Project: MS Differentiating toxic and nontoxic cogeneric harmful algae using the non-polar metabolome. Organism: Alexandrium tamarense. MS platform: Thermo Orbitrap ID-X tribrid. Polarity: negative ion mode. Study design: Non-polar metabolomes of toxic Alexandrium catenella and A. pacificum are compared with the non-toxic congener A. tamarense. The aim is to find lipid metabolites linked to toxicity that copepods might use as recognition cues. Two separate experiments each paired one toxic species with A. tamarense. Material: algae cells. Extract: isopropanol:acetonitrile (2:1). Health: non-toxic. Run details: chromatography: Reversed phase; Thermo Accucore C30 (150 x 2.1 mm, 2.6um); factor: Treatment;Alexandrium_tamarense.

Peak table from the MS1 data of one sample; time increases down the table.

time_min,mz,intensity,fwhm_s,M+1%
0.05,336.859,3.0e5,4,-
0.11,225.897,9.3e4,6,-
0.13,215.869,1.9e5,8,-
0.13,221.843,8.3e4,4,-
0.14,205.840,1.7e5,10,-
0.14,207.837,1.7e5,10,-
0.14,217.866,1.4e5,9,-
0.14,168.836,1.3e5,36,-
0.14,219.846,1.2e5,13,-
0.14,197.808,1.1e5,10,-
0.14,349.944,1.0e5,9,-
0.14,255.823,8.1e4,20,-
0.16,257.820,8.2e4,19,-
0.16,195.811,8.2e4,11,-
0.40,170.833,2.0e5,26,-
0.59,200.859,8.2e4,9,-
0.62,173.926,1.5e5,33,-
0.65,158.975,1.6e5,35,-
0.66,212.911,1.6e5,14,-
0.66,200.859,1.1e5,4,-
0.68,157.863,5.0e5,2,-
0.68,341.913,4.7e5,2,-
0.68,339.916,4.5e5,2,-
0.68,209.834,3.9e5,2,-
0.68,163.897,2.5e5,12,-
0.68,219.846,1.9e5,2,-
0.68,221.843,1.3e5,2,-
0.68,215.869,1.1e5,2,-
0.68,165.894,8.2e4,12,-
0.69,165.837,5.2e5,3,-
0.69,154.869,2.9e5,2,-
0.69,170.833,2.8e5,3,-
0.69,166.833,2.4e5,2,-
0.69,168.836,1.8e5,2,-
0.69,172.830,1.7e5,3,-
0.69,167.834,1.5e5,3,-
0.69,174.829,8.2e4,3,-
0.70,283.130,3.3e5,3,-
0.70,330.917,3.1e5,2,34
0.70,327.120,2.7e5,3,-
0.70,173.030,2.2e5,3,-
0.70,723.503,2.0e5,2,49
0.70,320.887,1.6e5,7,-
0.70,204.792,8.7e4,3,-
0.70,196.911,7.8e4,2,-
0.71,340.946,3.0e5,3,30
0.71,274.964,1.4e5,4,-
0.71,408.934,1.3e5,6,-
0.71,243.099,1.1e5,12,-
0.71,167.002,9.8e4,2,-
0.71,266.044,8.8e4,2,-
0.71,400.902,8.5e4,7,-
0.71,516.084,8.4e4,3,-
0.71,474.036,7.7e4,9,-
0.72,444.898,5.2e5,8,-
0.72,713.474,2.8e5,3,-
0.72,222.969,2.5e5,8,-
0.72,296.078,1.9e5,3,-
0.72,398.905,1.8e5,4,-
0.72,274.896,1.5e5,7,-
0.72,150.947,1.4e5,7,-
0.72,290.957,1.3e5,6,-
0.72,512.886,1.3e5,8,53
0.72,438.864,1.2e5,6,-
0.72,284.925,1.0e5,4,-
0.72,325.129,9.9e4,4,-
0.72,152.944,9.8e4,11,-
0.72,181.017,8.5e4,2,-
0.72,291.947,8.4e4,6,-
0.72,455.928,8.1e4,3,-
0.73,369.879,4.8e5,7,-
0.73,446.896,4.3e5,4,24
0.73,320.889,3.2e5,7,34
0.73,484.857,3.2e5,7,42
0.73,312.857,3.1e5,7,-
0.73,434.869,2.9e5,4,34
0.73,360.847,2.9e5,7,37
0.73,348.821,2.7e5,4,26
0.73,380.844,2.4e5,6,-
0.73,212.940,2.3e5,7,-
0.73,388.876,2.3e5,7,24
0.73,494.886,2.0e5,8,-
0.73,326.920,1.9e5,8,-
0.73,493.890,1.8e5,8,-
0.73,346.824,1.8e5,3,-
0.73,502.858,1.8e5,7,33
0.73,426.838,1.7e5,7,-
0.73,378.847,1.6e5,6,-
0.73,266.865,1.4e5,6,-
0.73,224.907,1.3e5,7,-
0.73,276.893,1.3e5,5,-
0.73,492.829,1.3e5,6,43
0.73,208.906,1.2e5,7,-
0.73,465.800,1.2e5,5,-
0.73,532.788,1.1e5,5,-
0.73,428.835,1.1e5,6,-
0.73,448.832,1.0e5,3,-
0.73,370.815,1.0e5,6,-
0.73,538.822,1.0e5,6,-
0.73,595.843,1.0e5,8,-
0.73,561.876,8.7e4,2,-
0.73,456.864,8.2e4,3,-
0.73,474.768,7.8e4,3,-
0.74,358.850,4.4e5,7,-
0.74,470.834,3.8e5,7,49
0.74,356.852,3.4e5,6,37
0.74,586.810,2.9e5,7,62
0.74,296.851,2.0e5,6,-
0.74,460.805,1.7e5,3,-
0.74,476.826,1.5e5,7,-
0.74,300.831,1.4e5,5,-
0.74,424.840,1.4e5,3,-
0.74,154.970,1.4e5,7,-
0.74,484.797,1.3e5,4,51
0.74,548.851,1.3e5,8,46
0.74,461.806,1.3e5,3,-
0.74,328.917,1.3e5,7,-
0.74,540.819,1.3e5,7,-
0.74,304.826,1.3e5,6,-
0.74,463.803,1.2e5,6,-
0.74,452.773,1.1e5,6,47
0.74,381.906,1.0e5,6,-
0.74,283.915,1.0e5,6,-
0.74,314.794,1.0e5,4,-
0.74,382.842,1.0e5,6,-
0.74,566.753,9.8e4,3,-
0.74,598.837,9.6e4,6,-
0.74,393.901,9.1e4,4,-
0.74,268.801,8.7e4,6,-
0.74,524.695,8.5e4,4,-
0.74,528.793,8.3e4,5,-
0.74,320.732,8.1e4,4,-
0.75,310.860,2.8e5,6,-
0.75,359.850,1.8e5,7,-
0.75,494.826,1.7e5,6,42
0.75,578.779,1.1e5,6,-
0.75,261.860,1.1e5,5,-
0.75,324.883,1.1e5,6,-
0.75,226.904,9.3e4,4,-
0.75,446.835,9.3e4,4,-
0.75,336.949,9.3e4,9,-
0.75,158.909,8.6e4,7,-
0.75,440.801,8.4e4,3,-
0.75,446.678,8.0e4,4,-
0.76,286.822,2.1e5,5,-
0.76,464.799,1.8e5,6,-
0.76,597.840,1.3e5,7,-
0.76,574.784,1.2e5,6,56
0.76,278.791,1.1e5,5,-
0.76,182.870,1.0e5,6,-
0.76,313.858,9.1e4,6,-
0.76,398.748,9.0e4,4,-
0.76,167.937,8.4e4,6,-
0.76,276.793,8.4e4,5,-
0.76,372.813,7.9e4,4,-
0.77,222.815,2.8e5,4,-
0.77,462.802,2.5e5,6,-
0.77,314.854,1.7e5,6,-
0.77,173.435,1.7e5,5,-
0.77,264.868,1.7e5,6,-
0.77,324.823,1.5e5,5,-
0.77,184.868,9.9e4,3,-
0.77,316.791,9.5e4,5,-
0.77,388.719,8.4e4,4,-
0.77,266.804,7.9e4,4,-
0.77,428.775,7.8e4,4,-
0.78,258.894,4.9e5,7,-
0.78,224.812,3.9e5,4,25
0.78,288.820,3.3e5,5,24
0.78,182.930,3.2e5,4,-
0.78,298.849,2.1e5,7,-
0.78,273.887,2.0e5,3,-
0.78,318.888,1.9e5,7,-
0.78,243.876,1.7e5,5,-
0.78,316.891,1.6e5,7,-
0.78,206.908,1.6e5,8,-
0.78,282.771,1.5e5,3,-
0.78,172.841,1.3e5,4,-
0.78,152.973,1.3e5,7,-
0.78,259.863,1.1e5,3,-
0.78,256.836,1.1e5,4,-
0.78,280.788,8.7e4,4,-
0.78,254.906,2.9e5,4,-
0.78,255.902,2.8e5,6,-
0.78,322.886,2.6e5,3,-
0.78,165.940,2.5e5,7,-
0.78,289.949,2.4e5,7,-
0.78,264.935,2.3e5,8,-
0.78,302.828,1.6e5,6,-
0.78,159.905,1.4e5,7,-
0.78,264.932,1.2e5,9,-
0.78,530.791,1.1e5,7,-
0.78,466.797,1.1e5,6,-
0.78,184.927,1.1e5,7,-
0.78,228.807,1.1e5,4,-
0.78,226.904,1.0e5,3,-
0.78,590.805,9.9e4,6,-
0.78,542.817,8.1e4,6,-
0.78,403.929,8.1e4,3,-
0.79,483.861,2.7e5,8,-
0.79,596.839,2.2e5,7,-
0.79,256.900,1.7e5,7,-
0.79,214.937,1.7e5,7,-
0.79,594.842,1.7e5,7,-
0.79,576.781,1.5e5,6,-
0.79,270.877,1.1e5,5,-
0.79,224.966,1.0e5,7,-
0.80,379.908,3.8e5,9,-
0.80,380.905,3.6e5,8,-
0.80,330.917,3.0e5,4,-
0.80,584.813,2.3e5,7,-
0.80,558.878,2.0e5,3,-
0.80,445.899,1.7e5,4,-
0.80,560.875,1.6e5,4,52
0.80,604.871,1.4e5,4,63
0.80,384.856,1.3e5,3,-
0.80,269.044,1.1e5,6,-
0.80,616.897,8.3e4,4,-
0.80,378.915,7.8e4,8,-
0.81,215.033,4.2e5,8,-
0.81,216.981,4.0e5,6,-
0.81,351.075,3.2e5,5,-
0.81,454.927,3.0e5,4,37
0.81,266.044,2.9e5,6,-
0.81,294.039,1.9e5,4,-
0.81,310.070,1.7e5,6,-
0.81,258.062,1.7e5,4,-
0.81,220.098,1.7e5,4,-
0.81,433.118,1.7e5,5,-
0.81,217.030,1.5e5,11,-
0.81,559.879,1.4e5,4,-
0.81,209.944,1.4e5,6,-
0.81,394.885,1.4e5,4,-
0.81,268.879,1.4e5,4,-
0.81,568.907,1.3e5,3,41
0.81,407.102,1.2e5,7,-
0.81,382.859,1.2e5,3,-
0.81,181.018,1.2e5,6,-
0.81,614.900,1.1e5,3,-
0.81,341.947,1.0e5,4,-
0.81,193.916,8.0e4,4,-
0.81,212.057,7.8e4,6,-
0.82,379.116,3.3e5,6,-
0.82,307.096,3.2e5,5,-
0.82,371.127,2.8e5,6,-
0.82,237.044,2.3e5,7,-
0.82,392.888,2.1e5,4,-
0.82,167.002,2.0e5,8,-
0.82,280.047,1.9e5,3,-
0.82,216.049,1.8e5,5,-
0.82,488.310,1.8e5,6,-
0.82,309.093,1.7e5,6,-
0.82,363.139,1.5e5,2,-
0.82,349.142,1.3e5,5,-
0.82,342.119,1.2e5,4,-
0.82,390.934,1.1e5,5,-
0.82,310.093,1.1e5,3,-
0.82,207.007,1.1e5,4,-
0.82,293.080,1.0e5,4,-
0.82,299.866,9.5e4,5,-
0.82,239.033,9.4e4,4,-
0.82,159.860,8.7e4,3,-
0.82,196.911,8.6e4,4,-
0.82,257.945,8.5e4,4,-
0.82,467.160,8.4e4,5,-
0.82,215.869,7.8e4,3,-
0.83,466.186,3.8e5,7,-
0.83,421.127,3.7e5,7,21
0.83,158.846,2.1e5,6,-
0.83,391.153,2.0e5,6,-
0.83,377.137,1.7e5,7,-
0.83,433.164,1.5e5,7,-
0.83,232.998,1.5e5,6,-
0.83,343.116,1.4e5,3,-
0.83,403.117,1.3e5,7,-
0.83,166.833,1.3e5,7,-
0.83,451.138,1.3e5,7,-
0.83,341.124,1.2e5,7,-
0.83,276.954,1.2e5,6,-
0.83,508.197,1.2e5,6,-
0.83,333.111,1.1e5,6,-
0.83,290.934,1.1e5,10,-
0.83,375.158,1.0e5,7,-
0.83,373.124,9.8e4,4,-
0.83,331.115,9.4e4,8,-
0.83,369.111,9.4e4,7,-
0.83,349.106,9.1e4,4,-
0.83,335.127,8.8e4,4,-
0.83,447.143,8.5e4,7,-
0.83,153.019,8.0e4,4,-
0.83,204.792,7.8e4,3,-
0.83,435.180,7.7e4,3,-
0.84,406.128,5.0e5,5,-
0.84,423.143,4.2e5,3,16
0.84,434.195,2.7e5,6,-
0.84,381.132,2.5e5,8,-
0.84,280.905,1.6e5,6,-
0.84,192.067,1.5e5,6,-
0.84,326.065,1.3e5,5,-
0.84,507.157,1.2e5,6,-
0.84,279.124,1.2e5,7,-
0.84,487.175,1.2e5,7,-
0.84,268.041,1.2e5,4,-
0.84,411.158,1.1e5,4,-
0.84,457.164,1.1e5,7,-
0.84,407.112,9.2e4,5,-
0.84,367.140,9.1e4,9,-
0.84,441.169,9.1e4,9,-
0.84,303.101,9.1e4,5,-
0.84,509.154,9.1e4,6,-
0.84,375.139,9.0e4,5,-
0.84,283.119,8.9e4,7,-
0.84,309.111,8.9e4,4,-
0.84,409.164,8.8e4,7,-
0.84,463.211,8.5e4,9,-
0.84,326.088,7.8e4,4,-
0.84,503.170,7.8e4,3,-
0.85,338.125,4.0e5,6,23
0.85,278.908,3.6e5,6,-
0.85,361.142,3.3e5,5,-
0.85,387.158,2.8e5,6,-
0.85,395.127,2.8e5,4,-
0.85,373.142,2.6e5,7,-
0.85,295.119,2.5e5,8,-
0.85,445.163,2.5e5,6,-
0.85,402.917,2.4e5,9,-
0.85,393.132,2.2e5,6,-
0.85,501.191,2.1e5,6,-
0.85,471.180,2.0e5,7,40
0.85,165.022,1.6e5,7,-
0.85,517.186,1.5e5,7,-
0.85,162.842,1.5e5,3,-
0.85,343.131,1.5e5,6,-
0.85,415.138,1.4e5,5,-
0.85,749.331,1.2e5,6,-
0.85,485.196,1.2e5,6,-
0.85,435.143,1.2e5,6,-
0.85,402.941,1.2e5,6,-
0.85,473.195,1.1e5,8,-
0.85,375.181,1.1e5,7,-
0.85,347.126,1.1e5,6,-
0.85,443.148,1.0e5,6,-
0.85,187.098,1.0e5,8,-
0.85,363.145,1.0e5,7,-
0.85,393.123,1.0e5,7,-
0.85,763.310,9.3e4,8,-
0.85,347.150,9.2e4,8,-
0.85,427.153,9.1e4,4,-
0.85,325.085,9.1e4,4,-
0.85,361.106,8.8e4,6,-
0.85,475.175,8.6e4,6,-
0.85,161.842,8.5e4,4,-
0.85,381.113,7.8e4,5,-
0.86,415.153,3.1e5,7,-
0.86,483.180,2.0e5,6,-
0.86,419.148,1.9e5,7,-
0.86,408.125,1.9e5,4,-
0.86,164.927,1.8e5,6,-
0.86,311.150,1.8e5,8,-
0.86,301.085,1.6e5,6,-
0.86,429.169,1.5e5,8,-
0.86,779.305,1.5e5,5,-
0.86,385.142,1.5e5,8,-
0.86,291.101,1.1e5,6,-
0.86,409.127,1.1e5,4,-
0.86,431.185,1.0e5,5,-
0.86,393.168,1.0e5,5,-
0.86,499.175,9.8e4,4,-
0.86,360.153,9.2e4,7,-
0.86,477.191,9.1e4,7,-
0.86,449.195,8.7e4,7,-
0.86,397.124,7.9e4,3,-
0.86,351.121,7.8e4,4,-
0.87,363.121,3.1e5,6,-
0.87,173.030,2.5e5,8,-
0.87,403.153,2.5e5,7,-
0.87,421.143,2.5e5,6,-
0.87,407.148,2.1e5,7,-
0.87,209.834,1.9e5,7,-
0.87,467.154,1.7e5,7,-
0.87,335.150,1.7e5,9,-
0.87,481.139,1.7e5,5,-
0.87,731.321,1.7e5,7,52
0.87,463.175,1.5e5,6,-
0.87,297.869,1.4e5,6,-
0.87,157.863,1.4e5,6,-
0.87,747.315,1.4e5,8,-
0.87,357.147,1.3e5,7,-
0.87,352.140,1.3e5,6,-
0.87,413.174,1.2e5,8,-
0.87,449.159,1.2e5,7,-
0.87,339.145,1.2e5,7,-
0.87,237.114,1.1e5,6,-
0.87,417.169,1.1e5,4,-
0.87,417.132,1.1e5,6,-
0.87,355.140,1.0e5,7,-
0.87,203.799,9.6e4,4,-
0.87,375.121,9.5e4,4,-
0.87,393.155,9.4e4,6,-
0.87,379.153,9.4e4,6,-
